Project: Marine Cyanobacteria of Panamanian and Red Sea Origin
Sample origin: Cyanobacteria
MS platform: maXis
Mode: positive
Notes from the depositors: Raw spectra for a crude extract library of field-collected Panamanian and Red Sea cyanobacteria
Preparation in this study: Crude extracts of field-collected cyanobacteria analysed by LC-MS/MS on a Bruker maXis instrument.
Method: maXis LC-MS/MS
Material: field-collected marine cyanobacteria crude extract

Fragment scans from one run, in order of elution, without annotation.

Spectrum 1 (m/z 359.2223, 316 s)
peaks = [(132.0889,0.07),(133.1034,0.06),(135.1154,0.08),(242.1284,0.05),(244.1223,0.05),(305.2112,0.21),(325.2191,0.07),(344.1882,0.06),(357.2033,0.47),(359.2189,1.00)]

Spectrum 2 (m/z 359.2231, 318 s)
peaks = [(120.9512,0.06),(123.1197,0.06),(133.0977,0.06),(156.0965,0.06),(277.0648,0.06),(325.1942,0.07),(342.1786,0.08),(357.2037,0.38),(357.2698,0.09),(359.2187,1.00)]

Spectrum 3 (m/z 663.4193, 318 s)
peaks = [(269.1060,0.24),(285.1014,0.19),(335.2205,0.25),(349.1979,1.00),(350.2042,0.30),(351.1859,0.20),(396.1930,1.00),(397.1950,0.35),(398.1924,0.30),(663.4111,0.55)]

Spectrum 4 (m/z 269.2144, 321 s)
peaks = [(109.1086,0.16),(135.1167,0.14),(141.1255,0.35),(155.1063,1.00),(156.1075,0.24),(179.1437,0.21),(223.2043,0.74),(250.1924,0.15),(251.1985,0.48),(252.1999,0.15)]

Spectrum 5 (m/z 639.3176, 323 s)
peaks = [(182.0501,0.15),(266.1090,0.17),(315.1945,0.13),(329.1180,0.13),(349.1990,1.00),(350.2050,0.32),(359.2207,0.13),(371.1964,0.31),(373.1982,0.16),(639.3098,0.19)]

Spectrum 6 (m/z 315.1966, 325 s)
peaks = [(105.0697,0.03),(133.0998,0.04),(227.1451,0.03),(275.1988,0.04),(277.2167,0.04),(279.2288,0.03),(297.1814,0.20),(298.1895,0.06),(313.1857,0.05),(315.1927,1.00)]

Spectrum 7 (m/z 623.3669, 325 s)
peaks = [(313.1461,0.33),(315.1936,0.21),(331.1579,0.34),(332.1592,0.10),(335.2174,0.16),(349.1716,0.11),(351.1859,0.11),(357.2044,0.12),(359.2197,1.00),(360.2202,0.24)]

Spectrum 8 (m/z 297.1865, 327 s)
peaks = [(109.0659,0.08),(111.0436,0.10),(137.0584,0.49),(143.0889,0.10),(149.1240,0.10),(151.1116,0.07),(231.1759,0.15),(249.1840,0.21),(277.1783,1.00),(278.1810,0.26)]

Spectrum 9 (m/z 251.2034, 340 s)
peaks = [(105.0698,0.17),(109.0993,0.16),(135.1195,0.25),(147.1187,0.19),(153.1245,0.17),(165.1280,0.17),(179.1425,0.18),(217.1945,1.00),(235.2049,0.95),(236.2072,0.16)]

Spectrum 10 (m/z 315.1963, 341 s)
peaks = [(91.0511,0.48),(155.1213,0.52),(197.1349,0.55),(219.1093,0.48),(253.1097,1.00),(271.1195,0.76),(277.2101,0.70),(286.2831,0.50),(299.2555,0.69),(313.1766,0.97)]

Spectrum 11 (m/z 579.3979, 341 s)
peaks = [(291.1638,0.56),(309.1725,1.00),(310.1792,0.32),(313.1754,0.30),(315.1924,0.62),(325.1672,0.31),(327.1832,0.33),(345.1939,0.21),(561.3797,0.37),(562.3837,0.21)]

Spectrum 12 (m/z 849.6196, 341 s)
peaks = [(291.1634,0.40),(309.1738,0.70),(325.1689,0.31),(327.1832,0.52),(343.1782,0.24),(345.1938,0.22),(577.3739,0.40),(578.3796,0.26),(579.3927,1.00),(580.3978,0.33)]

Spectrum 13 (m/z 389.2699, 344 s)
peaks = [(149.0218,1.00),(167.0350,0.14),(171.1270,0.07),(223.0943,0.07),(291.1919,0.18),(292.1969,0.07),(293.2109,0.08),(354.2676,0.06),(371.2515,0.08),(389.2642,0.66)]

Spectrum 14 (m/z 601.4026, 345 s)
peaks = [(291.1924,1.00),(292.1959,0.16),(293.2103,0.12),(315.1697,0.10),(325.1651,0.27),(333.2023,0.65),(334.2078,0.24),(335.2226,0.12),(599.3781,0.13),(599.4223,0.10)]

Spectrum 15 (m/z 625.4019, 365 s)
peaks = [(291.1948,1.00),(292.1976,0.28),(325.1640,0.10),(332.1756,0.10),(339.1632,0.12),(357.2064,0.68),(358.2053,0.20),(359.2197,0.22),(361.2277,0.14),(625.3958,0.25)]

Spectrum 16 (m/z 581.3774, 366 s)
peaks = [(130.0850,0.11),(291.1904,0.51),(292.1912,0.10),(293.2007,0.09),(311.1423,0.08),(313.1752,0.34),(314.1767,0.15),(315.1922,1.00),(316.1975,0.24),(375.1829,0.10)]

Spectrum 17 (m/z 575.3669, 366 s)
peaks = [(291.1896,0.19),(292.1901,0.12),(307.1568,0.66),(308.2245,0.11),(309.1686,0.13),(325.1693,1.00),(326.1754,0.24),(343.1791,0.93),(344.1839,0.26),(575.3640,0.67)]

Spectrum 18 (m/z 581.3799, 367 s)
peaks = [(291.1934,0.57),(292.2021,0.10),(313.1752,0.26),(314.1771,0.15),(315.1926,1.00),(316.1985,0.15),(317.2108,0.12),(325.1635,0.11),(343.1808,0.07),(579.3964,0.09)]

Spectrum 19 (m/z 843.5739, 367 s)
peaks = [(307.1574,0.26),(313.1728,0.08),(325.1687,0.33),(326.1673,0.05),(343.1760,0.21),(575.3604,1.00),(576.3665,0.34),(577.3710,0.12),(578.3597,0.05)]

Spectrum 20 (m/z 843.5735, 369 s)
peaks = [(307.1576,0.21),(308.1629,0.07),(313.1754,0.08),(325.1681,0.58),(326.1725,0.07),(343.1803,0.25),(344.1831,0.06),(575.3619,1.00),(576.3651,0.41),(577.3658,0.10)]

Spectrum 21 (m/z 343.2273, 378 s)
peaks = [(86.9665,0.07),(100.9807,0.08),(121.1010,0.05),(140.1075,1.00),(141.1103,0.22),(142.1125,0.05),(157.1029,0.06),(341.0901,0.06),(341.1694,0.13),(341.2053,0.14)]

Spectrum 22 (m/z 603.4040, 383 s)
peaks = [(177.1310,0.11),(308.1388,0.13),(309.1417,0.11),(315.1936,1.00),(316.2050,0.12),(331.1571,0.11),(335.2166,0.12),(349.1703,0.36),(367.1924,0.13),(600.3608,0.13)]

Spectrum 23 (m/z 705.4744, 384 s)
peaks = [(189.0129,0.13),(214.1425,0.07),(315.1928,1.00),(316.1981,0.23),(317.2037,0.11),(319.1652,0.07),(320.2391,0.07),(369.2043,0.07),(413.2648,0.28),(414.2758,0.10)]

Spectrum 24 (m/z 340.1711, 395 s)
peaks = [(150.0911,0.14),(184.0948,0.07),(194.0804,0.15),(198.1099,0.07),(210.1122,0.10),(236.1275,0.36),(237.1360,0.50),(250.1437,0.22),(251.1448,0.10),(340.1676,1.00)]

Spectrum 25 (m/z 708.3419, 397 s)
peaks = [(317.2179,0.10),(317.9826,0.08),(319.2207,0.06),(385.2249,0.09),(413.2661,0.21),(414.2732,0.12),(589.2961,0.09),(704.3890,0.08),(705.3981,0.07),(708.3357,1.00)]

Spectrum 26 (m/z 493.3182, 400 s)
peaks = [(127.0340,0.07),(168.0988,0.08),(185.0822,0.07),(195.1030,0.08),(230.1110,0.11),(301.2220,0.07),(434.0406,0.07),(464.1669,0.07),(491.2953,0.09),(493.3152,1.00)]

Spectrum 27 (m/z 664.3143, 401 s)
peaks = [(140.1076,0.07),(319.2177,0.08),(343.2214,0.05),(367.2185,0.11),(397.2244,0.04),(545.2827,0.08),(545.3297,0.04),(546.2610,0.07),(662.4320,0.04),(664.3072,1.00)]

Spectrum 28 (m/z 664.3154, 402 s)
peaks = [(133.0825,0.04),(140.1094,0.03),(231.0841,0.04),(317.2017,0.03),(339.1918,0.03),(347.2163,0.04),(359.2404,0.03),(527.2628,0.04),(545.2717,0.09),(664.3089,1.00)]

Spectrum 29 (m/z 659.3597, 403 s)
peaks = [(120.0426,0.26),(164.0713,1.00),(197.0968,0.54),(269.1365,0.17),(365.2018,0.19),(523.2846,0.61),(524.2955,0.25),(642.3209,0.26),(643.3232,0.33),(659.3563,0.53)]

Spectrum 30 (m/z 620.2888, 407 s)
peaks = [(133.0858,0.06),(164.0711,0.05),(233.1918,0.09),(246.0756,0.05),(343.2242,0.06),(483.2261,0.05),(501.2471,0.09),(603.4027,0.12),(604.4059,0.08),(620.2830,1.00)]

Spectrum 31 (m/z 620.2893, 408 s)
peaks = [(121.0627,0.06),(133.0836,0.06),(134.0872,0.05),(165.0926,0.05),(233.1909,0.09),(323.1974,0.04),(501.2454,0.09),(502.2502,0.04),(603.4071,0.09),(620.2851,1.00)]

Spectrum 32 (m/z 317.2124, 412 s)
peaks = [(115.0387,0.07),(123.0798,0.07),(181.0995,0.08),(202.1328,0.06),(205.0442,0.07),(251.0409,0.06),(256.1079,0.07),(276.0855,0.06),(315.1917,0.15),(317.2094,1.00)]

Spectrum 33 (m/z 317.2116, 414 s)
peaks = [(109.0771,0.08),(125.0714,0.08),(133.1011,0.08),(185.1304,0.08),(199.1524,0.09),(235.1359,0.08),(301.2119,0.09),(313.1884,0.08),(315.1908,0.08),(317.2088,1.00)]

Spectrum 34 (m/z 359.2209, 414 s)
peaks = [(110.0618,0.08),(171.1502,0.09),(203.0472,0.09),(297.1769,0.06),(307.2177,0.08),(341.2293,0.06),(343.1623,0.07),(357.2136,0.06),(357.2807,0.06),(359.2195,1.00)]

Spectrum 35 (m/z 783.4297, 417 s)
peaks = [(205.1043,0.04),(309.1895,0.03),(414.2573,0.03),(430.2522,0.03),(448.2484,0.03),(488.2726,0.07),(635.8946,0.04),(764.4825,0.03),(783.4238,1.00)]

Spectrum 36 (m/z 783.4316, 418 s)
peaks = [(180.0920,0.03),(231.1792,0.03),(331.1530,0.03),(347.1907,0.03),(371.1399,0.03),(450.7473,0.03),(488.2580,0.06),(501.9747,0.03),(615.8339,0.03),(783.4235,1.00)]

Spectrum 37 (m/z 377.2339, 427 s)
peaks = [(105.0744,0.03),(236.1341,0.03),(287.1211,0.03),(315.1826,0.03),(317.2122,0.05),(318.2018,0.02),(338.2108,0.06),(351.1935,0.03),(359.2994,0.03),(377.2299,1.00)]

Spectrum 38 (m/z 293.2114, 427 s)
peaks = [(135.1152,0.12),(147.1168,0.12),(149.1310,0.12),(177.1268,0.24),(179.1424,1.00),(195.1364,0.10),(235.1702,0.12),(277.2168,0.86),(278.2192,0.14),(293.2094,0.48)]

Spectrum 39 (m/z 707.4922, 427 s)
peaks = [(227.0938,0.06),(301.1400,0.09),(317.2088,1.00),(318.2089,0.19),(319.2229,0.06),(351.2509,0.06),(413.2637,0.35),(414.2684,0.12),(560.2852,0.07),(705.3844,0.08)]

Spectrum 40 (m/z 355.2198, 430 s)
peaks = [(93.0757,0.07),(137.0595,0.33),(149.0974,0.08),(189.1602,0.08),(211.0653,0.07),(213.1072,0.07),(305.2114,1.00),(306.2125,0.32),(323.2247,0.11),(340.2623,0.07)]

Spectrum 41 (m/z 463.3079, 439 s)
peaks = [(151.0319,0.06),(156.0736,0.08),(186.0875,0.08),(203.1758,0.07),(262.0815,0.07),(294.2184,0.07),(328.6784,0.07),(461.2481,0.07),(461.2833,0.14),(463.3040,1.00)]

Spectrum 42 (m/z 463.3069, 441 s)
peaks = [(156.0724,0.05),(187.0928,0.08),(219.0993,0.07),(263.1227,0.07),(327.1231,0.07),(461.2891,0.07),(463.3045,1.00)]

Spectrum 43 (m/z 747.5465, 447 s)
peaks = [(275.1509,0.05),(361.2363,0.11),(363.1985,0.04),(426.2826,0.07),(455.2377,0.06),(499.1575,0.05),(563.2690,0.05),(613.8458,0.05),(695.8451,0.05),(747.5392,1.00)]

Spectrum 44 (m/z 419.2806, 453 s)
peaks = [(108.0864,0.05),(147.0789,0.05),(149.0210,0.04),(159.1104,0.04),(240.0560,0.05),(273.0207,0.05),(293.1406,0.05),(321.2398,0.04),(417.2947,0.06),(419.2771,1.00)]

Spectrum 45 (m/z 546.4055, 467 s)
peaks = [(121.0634,0.44),(147.0802,0.21),(148.0800,0.19),(163.0598,0.16),(247.2088,0.46),(403.2356,0.33),(529.3698,1.00),(530.3733,0.44),(544.4370,0.23),(546.3998,0.75)]

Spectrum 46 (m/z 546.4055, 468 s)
peaks = [(133.0869,0.14),(177.1121,0.13),(218.1534,0.13),(247.2098,0.21),(291.2327,0.18),(403.2318,0.23),(432.2728,0.14),(529.3738,0.81),(530.3760,0.42),(546.3976,1.00)]

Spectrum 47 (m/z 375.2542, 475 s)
peaks = [(171.0828,0.06),(341.2152,0.06),(353.1918,0.06),(373.1926,0.07),(373.2896,0.10),(373.7300,0.10),(375.2510,1.00)]

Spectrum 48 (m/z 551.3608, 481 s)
peaks = [(167.0047,0.08),(186.0893,0.08),(264.1847,0.08),(265.1833,0.09),(279.1254,0.08),(469.2712,0.08),(510.0000,0.08),(519.3439,0.11),(549.2659,0.10),(551.3550,1.00)]

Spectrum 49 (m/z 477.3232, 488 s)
peaks = [(111.0467,0.03),(117.0698,0.03),(187.0736,0.03),(215.0830,0.05),(319.1896,0.03),(337.1547,0.05),(382.1047,0.03),(474.3497,0.09),(475.3142,0.04),(477.3191,1.00)]

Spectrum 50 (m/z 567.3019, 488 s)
peaks = [(343.2995,0.07),(393.2108,0.07),(407.2276,0.09),(421.2403,0.08),(422.2404,0.06),(479.2411,0.11),(493.2446,0.06),(494.2711,0.16),(565.3704,0.37),(567.2963,1.00)]

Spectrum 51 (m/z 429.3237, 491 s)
peaks = [(124.0725,0.03),(131.1146,0.03),(153.9964,0.04),(165.0878,0.03),(173.9979,0.03),(209.1282,0.03),(275.1676,0.03),(286.1386,0.03),(419.2120,0.03),(429.3182,1.00)]

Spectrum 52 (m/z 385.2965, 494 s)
peaks = [(137.0582,0.04),(155.0992,0.04),(171.9291,0.03),(196.1133,0.04),(333.2482,0.04),(342.8392,0.03),(350.0240,0.03),(353.2462,0.04),(383.2292,0.04),(385.2934,1.00)]

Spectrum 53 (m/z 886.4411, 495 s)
peaks = [(104.9910,0.08),(140.1042,0.08),(142.1620,0.08),(276.1089,0.09),(288.1373,0.10),(332.1927,0.08),(360.2104,0.08),(402.1861,0.09),(835.1752,0.08),(886.4344,1.00)]

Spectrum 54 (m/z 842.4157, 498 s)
peaks = [(164.0702,0.03),(189.1685,0.03),(337.1513,0.04),(469.3403,0.03),(484.3007,0.04),(536.3088,0.03),(567.3220,0.03),(589.5193,0.03),(839.4413,0.03),(842.4081,1.00)]

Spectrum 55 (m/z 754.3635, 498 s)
peaks = [(144.1035,0.04),(155.0682,0.04),(173.0443,0.05),(294.2150,0.04),(334.1163,0.04),(639.3843,0.04),(733.3985,0.04),(751.4734,0.04),(752.4179,0.05),(754.3529,1.00)]

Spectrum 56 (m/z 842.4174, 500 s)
peaks = [(147.1201,0.03),(164.0677,0.06),(165.0712,0.03),(209.0949,0.02),(229.1214,0.02),(315.1624,0.03),(362.1527,0.02),(838.4470,0.04),(839.4667,0.02),(842.4078,1.00)]

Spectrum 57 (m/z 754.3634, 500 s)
peaks = [(165.0714,0.04),(361.2752,0.04),(430.6664,0.04),(543.1793,0.04),(591.2816,0.04),(614.3309,0.05),(617.2961,0.04),(635.3126,0.06),(672.1596,0.04),(754.3572,1.00)]

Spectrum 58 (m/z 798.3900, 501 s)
peaks = [(149.1217,0.02),(164.0707,0.03),(217.0663,0.03),(334.1162,0.02),(413.2676,0.04),(478.3143,0.02),(679.3416,0.02),(794.4372,0.04),(795.4235,0.03),(798.3802,1.00)]

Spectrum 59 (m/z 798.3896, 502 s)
peaks = [(164.0723,0.04),(209.0964,0.02),(210.1001,0.02),(227.1209,0.02),(679.3408,0.02),(777.4093,0.02),(794.4326,0.02),(794.5125,0.02),(795.4294,0.03),(798.3821,1.00)]

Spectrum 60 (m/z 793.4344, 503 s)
peaks = [(133.0857,0.28),(164.0690,0.70),(165.0730,0.20),(209.0972,0.29),(287.1440,0.24),(331.1636,0.25),(657.3568,0.21),(776.3973,0.21),(777.3968,0.21),(793.4308,1.00)]

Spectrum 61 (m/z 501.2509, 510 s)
peaks = [(119.0830,0.15),(161.1308,0.22),(321.1825,0.25),(381.2033,0.70),(382.2051,0.24),(413.2271,0.15),(414.2366,0.15),(441.2250,1.00),(442.2291,0.22),(501.2441,0.65)]

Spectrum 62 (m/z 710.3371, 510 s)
peaks = [(164.0698,0.04),(173.0435,0.02),(217.0725,0.02),(413.2621,0.04),(450.2084,0.02),(573.2735,0.03),(591.2894,0.06),(592.2963,0.03),(593.3044,0.03),(710.3292,1.00)]

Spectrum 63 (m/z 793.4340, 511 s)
peaks = [(133.0869,0.18),(164.0694,1.00),(165.0713,0.11),(183.0818,0.37),(331.1708,0.13),(657.3634,0.15),(679.3325,0.15),(776.4023,0.28),(777.3988,0.10),(793.4268,0.89)]

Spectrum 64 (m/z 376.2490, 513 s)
peaks = [(105.0751,0.46),(136.1177,0.74),(159.1140,0.61),(259.0184,0.70),(309.1705,0.53),(374.1871,0.64),(374.2478,1.00),(374.3562,0.58)]

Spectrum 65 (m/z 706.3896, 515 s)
peaks = [(164.0700,0.83),(196.0963,0.68),(217.0650,0.73),(257.0753,0.69),(287.1395,0.91),(355.3156,0.67),(570.3047,0.80),(688.3491,0.98),(703.4491,0.78),(704.3749,1.00)]

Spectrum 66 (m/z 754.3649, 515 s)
peaks = [(164.0699,0.01),(217.0695,0.01),(230.0764,0.01),(261.0976,0.02),(271.1512,0.01),(466.2018,0.01),(617.3070,0.02),(635.3181,0.04),(636.3217,0.02),(754.3562,1.00)]

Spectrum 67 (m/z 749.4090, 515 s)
peaks = [(105.0684,0.18),(164.0694,1.00),(165.0734,0.19),(183.0796,0.29),(285.1293,0.16),(331.1720,0.15),(613.3378,0.26),(614.3410,0.20),(732.3717,0.36),(749.3996,0.97)]

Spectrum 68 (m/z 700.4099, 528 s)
peaks = [(164.0749,0.04),(207.1369,0.05),(313.1596,0.05),(348.1731,0.05),(377.2588,0.04),(612.1785,0.04),(696.4250,0.12),(697.4368,0.06),(698.4452,0.07),(700.4033,1.00)]

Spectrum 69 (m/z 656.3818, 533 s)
peaks = [(185.1442,0.07),(225.0425,0.07),(227.1686,0.07),(537.3246,0.07),(542.4232,0.07),(607.3487,0.08),(652.4000,0.12),(653.4039,0.20),(654.3942,0.17),(656.3768,1.00)]

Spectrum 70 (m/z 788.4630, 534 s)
peaks = [(112.0381,0.03),(164.0724,0.06),(244.1284,0.03),(408.1653,0.03),(429.2741,0.04),(452.2242,0.03),(508.3084,0.03),(784.5117,0.07),(785.5078,0.03),(788.4548,1.00)]

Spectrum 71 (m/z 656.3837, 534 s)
peaks = [(191.1046,0.04),(341.1766,0.04),(344.2230,0.04),(373.2117,0.04),(537.3353,0.04),(596.2602,0.04),(652.3986,0.06),(653.4028,0.27),(654.3990,0.07),(656.3769,1.00)]

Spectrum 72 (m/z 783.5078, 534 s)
peaks = [(161.0954,0.17),(164.0681,0.26),(233.1883,0.34),(277.2150,0.19),(360.1799,0.20),(429.2632,0.23),(455.3358,0.17),(766.4664,0.18),(769.5032,0.18),(783.4969,1.00)]

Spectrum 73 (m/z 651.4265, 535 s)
peaks = [(164.0717,0.53),(340.1689,1.00),(341.1734,0.28),(342.1599,0.40),(343.2275,0.22),(515.3612,0.24),(634.3956,0.23),(649.3868,0.27),(649.4047,0.18),(651.4233,0.54)]

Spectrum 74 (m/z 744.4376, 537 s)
peaks = [(164.0701,0.02),(305.1245,0.01),(413.2756,0.01),(603.4097,0.01),(607.3724,0.01),(626.4009,0.01),(683.4097,0.01),(740.4828,0.02),(741.4852,0.01),(744.4288,1.00)]

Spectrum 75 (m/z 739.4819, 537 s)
peaks = [(121.0636,0.10),(133.0857,0.12),(164.0703,0.41),(177.1112,0.10),(233.1897,0.20),(277.2147,0.16),(429.2525,0.10),(722.4393,0.24),(723.4548,0.15),(739.4714,1.00)]

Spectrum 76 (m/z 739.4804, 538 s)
peaks = [(121.0648,0.21),(133.0880,0.11),(164.0707,0.74),(165.0704,0.11),(177.1060,0.10),(233.1916,0.11),(277.2231,0.10),(429.2514,0.10),(722.4438,0.17),(739.4709,1.00)]

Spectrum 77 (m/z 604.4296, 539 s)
peaks = [(133.0901,0.45),(164.0708,0.68),(273.1852,0.35),(447.2195,0.42),(467.3674,0.68),(586.3978,0.42),(587.3889,0.38),(601.4053,0.86),(602.4089,0.46),(604.4247,1.00)]

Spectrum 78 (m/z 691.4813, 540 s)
peaks = [(146.0604,0.09),(164.0693,0.39),(233.1868,0.17),(333.1949,0.13),(355.1695,0.10),(519.3617,0.09),(632.3962,0.11),(678.4320,0.15),(679.4393,0.11),(691.4756,1.00)]

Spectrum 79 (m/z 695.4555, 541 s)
peaks = [(121.0649,0.10),(133.0872,0.07),(164.0713,0.60),(165.0897,0.11),(233.1908,0.21),(277.2150,0.10),(359.2157,0.08),(559.3846,0.13),(678.4198,0.14),(695.4469,1.00)]

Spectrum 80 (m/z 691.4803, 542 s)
peaks = [(147.0827,0.18),(164.0695,1.00),(208.0960,0.15),(233.1901,0.29),(277.2183,0.25),(313.2729,0.16),(417.2397,0.15),(559.3831,0.43),(678.4201,0.53),(688.4933,0.15)]

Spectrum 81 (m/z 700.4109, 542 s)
peaks = [(154.0459,0.01),(164.0696,0.03),(561.3790,0.01),(581.3624,0.02),(582.3680,0.02),(696.4383,0.01),(697.4592,0.03),(698.3641,0.01),(698.4314,0.01),(700.4039,1.00)]

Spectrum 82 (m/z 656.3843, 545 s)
peaks = [(164.0704,0.01),(173.0430,0.01),(318.1355,0.01),(537.3416,0.02),(538.3449,0.01),(636.4099,0.01),(652.4236,0.01),(653.4272,0.01),(654.4351,0.01),(656.3779,1.00)]

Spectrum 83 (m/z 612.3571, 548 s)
peaks = [(159.0744,0.12),(246.0708,0.08),(299.2022,0.09),(413.2642,0.09),(475.3047,0.09),(521.2513,0.15),(539.2623,0.14),(540.2731,0.13),(567.2880,0.23),(612.3502,1.00)]

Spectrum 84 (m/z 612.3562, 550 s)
peaks = [(99.0872,0.07),(109.1041,0.11),(151.1094,0.08),(475.2963,0.06),(503.2480,0.12),(539.2581,0.07),(567.3030,0.16),(568.3030,0.12),(609.4083,0.07),(612.3501,1.00)]

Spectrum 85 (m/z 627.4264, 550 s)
peaks = [(291.1913,0.13),(315.1928,0.12),(359.2105,0.12),(479.2409,0.15),(552.2682,0.30),(553.2823,0.16),(565.2839,0.16),(625.3035,1.00),(625.4044,0.44),(627.4240,0.34)]

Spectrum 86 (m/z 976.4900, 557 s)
peaks = [(85.8684,0.07),(164.0726,0.05),(325.1524,0.06),(393.1721,0.05),(489.0872,0.07),(669.4037,0.07),(972.5179,0.06),(973.5346,0.07),(976.4799,1.00)]

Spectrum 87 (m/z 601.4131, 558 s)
peaks = [(139.0773,0.09),(291.1943,0.26),(293.2160,0.10),(295.2272,0.10),(333.2075,0.12),(333.2393,0.12),(334.2426,0.15),(335.2181,0.09),(599.3935,0.34),(601.4082,1.00)]

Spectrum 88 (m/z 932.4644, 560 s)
peaks = [(164.0706,0.06),(165.0724,0.04),(177.1150,0.04),(240.0286,0.05),(421.1598,0.04),(740.8233,0.05),(928.4951,0.04),(929.4997,0.06),(930.5477,0.07),(932.4553,1.00)]

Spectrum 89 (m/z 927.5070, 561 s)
peaks = [(133.0874,0.28),(164.0712,1.00),(195.0818,0.19),(209.0951,0.46),(236.9665,0.27),(273.1266,0.67),(299.1409,0.21),(419.2107,0.18),(537.3864,0.19),(570.4554,0.18)]

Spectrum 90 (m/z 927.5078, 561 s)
peaks = [(105.0719,0.24),(162.0915,0.21),(164.0726,1.00),(219.8460,0.13),(273.1299,0.29),(302.1548,0.14),(349.1761,0.13),(603.3618,0.16),(910.4890,0.17),(911.4999,0.22)]

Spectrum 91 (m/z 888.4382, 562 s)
peaks = [(156.0790,0.07),(271.1543,0.09),(274.1145,0.07),(415.2328,0.05),(496.2944,0.07),(501.3288,0.08),(637.3744,0.07),(884.4844,0.08),(885.5693,0.08),(888.4296,1.00)]

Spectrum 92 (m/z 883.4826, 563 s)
peaks = [(163.8890,0.17),(164.0710,1.00),(271.1476,0.17),(301.1737,0.17),(324.2262,0.18),(409.3271,0.18),(495.2859,0.25),(747.4328,0.20),(866.4311,0.21),(883.4714,0.79)]

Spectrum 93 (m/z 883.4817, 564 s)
peaks = [(164.0718,0.76),(182.1099,0.23),(183.0828,0.22),(273.1258,0.33),(377.1957,0.21),(421.2093,0.21),(495.2776,0.19),(866.4412,0.29),(867.4700,0.18),(883.4753,1.00)]

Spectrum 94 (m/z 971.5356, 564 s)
peaks = [(105.0704,0.13),(164.0690,0.88),(165.0698,0.16),(181.1001,0.19),(195.1202,0.13),(209.0982,0.20),(273.1304,0.23),(421.2148,0.14),(569.4438,0.13),(971.5273,1.00)]

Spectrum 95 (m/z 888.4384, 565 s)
peaks = [(164.0697,0.07),(165.0751,0.03),(190.0864,0.03),(306.1188,0.02),(318.1309,0.02),(494.2318,0.02),(884.4845,0.03),(885.4697,0.03),(886.5181,0.03),(888.4280,1.00)]

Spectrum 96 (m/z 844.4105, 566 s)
peaks = [(144.0991,0.05),(157.1017,0.06),(224.1096,0.06),(272.0816,0.05),(354.1770,0.06),(357.2678,0.05),(403.2058,0.06),(671.8909,0.05),(707.3500,0.07),(844.4037,1.00)]

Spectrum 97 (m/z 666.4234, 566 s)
peaks = [(313.2725,0.06),(345.2430,0.12),(433.3491,0.07),(434.3400,0.13),(547.3824,0.10),(663.4781,0.16),(664.3946,0.07),(664.4808,0.14),(664.5498,0.06),(666.4189,1.00)]

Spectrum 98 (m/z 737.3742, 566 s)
peaks = [(229.1484,0.11),(339.0699,0.14),(396.1951,0.13),(413.2623,0.15),(461.2447,0.15),(535.2911,0.53),(536.2922,0.13),(537.2840,0.24),(735.4924,0.14),(737.3676,1.00)]

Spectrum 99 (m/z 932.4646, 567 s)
peaks = [(164.0706,0.06),(165.0725,0.02),(182.1045,0.02),(209.0907,0.02),(271.1486,0.02),(275.1109,0.02),(305.1235,0.02),(928.5030,0.04),(929.4985,0.04),(932.4540,1.00)]

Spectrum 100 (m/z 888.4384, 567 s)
peaks = [(135.0792,0.03),(164.0737,0.05),(274.1060,0.02),(305.1240,0.04),(318.1278,0.03),(609.2801,0.03),(884.4619,0.05),(884.5123,0.03),(886.4819,0.03),(888.4301,1.00)]

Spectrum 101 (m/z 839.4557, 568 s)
peaks = [(164.0693,0.49),(165.0755,0.24),(273.1219,0.30),(429.2684,0.20),(581.1132,0.15),(704.4006,0.15),(725.3654,0.17),(822.4164,0.20),(836.5466,0.19),(839.4515,1.00)]

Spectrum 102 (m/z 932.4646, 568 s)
peaks = [(135.0875,0.02),(164.0714,0.05),(195.1151,0.02),(271.1529,0.02),(273.1272,0.02),(466.1971,0.02),(928.5037,0.04),(929.5032,0.02),(930.5162,0.02),(932.4553,1.00)]

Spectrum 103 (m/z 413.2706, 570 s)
peaks = [(102.9589,0.17),(133.1030,0.15),(135.0885,0.16),(189.0125,0.16),(255.1477,0.16),(294.7371,0.16),(327.1729,0.16),(353.2085,0.17),(411.4141,0.18),(413.2645,1.00)]

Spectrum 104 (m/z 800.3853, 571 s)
peaks = [(140.1063,0.04),(144.1003,0.06),(285.1468,0.04),(292.1511,0.04),(301.1352,0.05),(406.1848,0.04),(407.2494,0.05),(413.2678,0.11),(797.5210,0.05),(800.3788,1.00)]

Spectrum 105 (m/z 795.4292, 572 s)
peaks = [(133.0826,0.88),(133.1009,0.66),(164.0694,1.00),(195.1163,0.50),(208.0940,0.67),(651.4389,0.52),(659.3520,0.57),(660.3480,0.63),(778.3988,0.60),(779.3946,0.52)]

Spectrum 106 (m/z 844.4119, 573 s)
peaks = [(230.0809,0.02),(231.0847,0.02),(261.0968,0.03),(271.1560,0.02),(274.1072,0.02),(305.1194,0.02),(362.1561,0.02),(450.2069,0.02),(725.3666,0.04),(844.4014,1.00)]

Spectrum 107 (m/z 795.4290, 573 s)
peaks = [(164.0704,0.40),(165.0725,0.35),(177.1308,0.29),(209.0905,0.35),(285.1433,0.30),(406.1742,0.45),(499.2861,0.30),(659.3572,0.57),(660.3576,0.36),(795.4268,1.00)]

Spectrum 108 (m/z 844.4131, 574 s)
peaks = [(155.0676,0.01),(164.0685,0.03),(173.0428,0.02),(231.0847,0.02),(261.0959,0.02),(271.1487,0.01),(274.1053,0.02),(362.1554,0.02),(725.3633,0.02),(844.4025,1.00)]

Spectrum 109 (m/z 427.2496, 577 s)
peaks = [(153.0812,0.06),(164.1002,0.08),(189.0160,0.12),(207.1452,0.08),(272.1470,0.08),(286.1336,0.07),(301.1391,0.14),(302.1446,0.06),(425.2765,0.21),(427.2448,1.00)]

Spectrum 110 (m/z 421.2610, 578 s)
peaks = [(90.9541,0.04),(125.0599,0.07),(127.1134,0.03),(135.0465,0.04),(149.0247,0.06),(153.0555,0.17),(240.9825,0.03),(361.2268,0.03),(419.1718,0.05),(421.2559,1.00)]

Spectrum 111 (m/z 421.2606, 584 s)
peaks = [(125.0587,0.04),(135.0454,0.09),(145.0983,0.08),(149.0276,0.04),(153.0536,0.26),(171.0660,0.10),(292.9666,0.04),(309.1293,0.05),(419.2743,0.08),(421.2564,1.00)]

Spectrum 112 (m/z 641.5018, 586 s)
peaks = [(117.1044,0.06),(221.0590,0.04),(301.2190,0.05),(342.7437,0.05),(394.1805,0.05),(548.2906,0.05),(615.4468,0.04),(639.2675,0.09),(639.4196,0.12),(641.4957,1.00)]

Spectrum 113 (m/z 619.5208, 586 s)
peaks = [(123.1163,0.10),(415.4268,0.26),(416.4330,0.12),(433.4426,0.29),(434.4390,0.11),(451.4526,0.21),(452.4544,0.22),(469.4631,0.29),(487.4714,1.00),(488.4758,0.28)]

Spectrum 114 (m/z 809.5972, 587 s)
peaks = [(153.0609,0.02),(177.1281,0.02),(329.1621,0.02),(419.2835,0.02),(421.2526,0.05),(491.2984,0.02),(807.2568,0.02),(807.4520,0.02),(807.5362,0.04),(809.5901,1.00)]

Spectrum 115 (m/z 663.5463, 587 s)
peaks = [(137.1312,0.05),(415.4306,0.12),(433.4397,0.26),(434.4470,0.15),(451.4477,0.14),(469.4688,0.12),(470.4652,0.07),(487.4721,1.00),(488.4777,0.30),(489.4900,0.07)]

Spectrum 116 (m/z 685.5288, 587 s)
peaks = [(223.1299,0.03),(362.1517,0.03),(362.2743,0.04),(377.2285,0.06),(509.4515,0.04),(663.3790,0.04),(682.4692,0.05),(683.4562,0.08),(683.5133,0.06),(685.5226,1.00)]

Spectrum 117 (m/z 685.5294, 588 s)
peaks = [(335.2098,0.02),(352.2482,0.02),(509.4542,0.03),(510.4597,0.02),(516.8265,0.02),(608.4914,0.02),(682.5114,0.02),(683.0182,0.02),(683.5031,0.03),(685.5222,1.00)]

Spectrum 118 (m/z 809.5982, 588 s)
peaks = [(227.1776,0.60),(252.1731,0.66),(268.2178,0.64),(481.4026,0.60),(489.2979,0.76),(567.4112,0.61),(630.5007,0.73),(805.6241,0.72),(807.4512,0.52),(807.4888,1.00)]
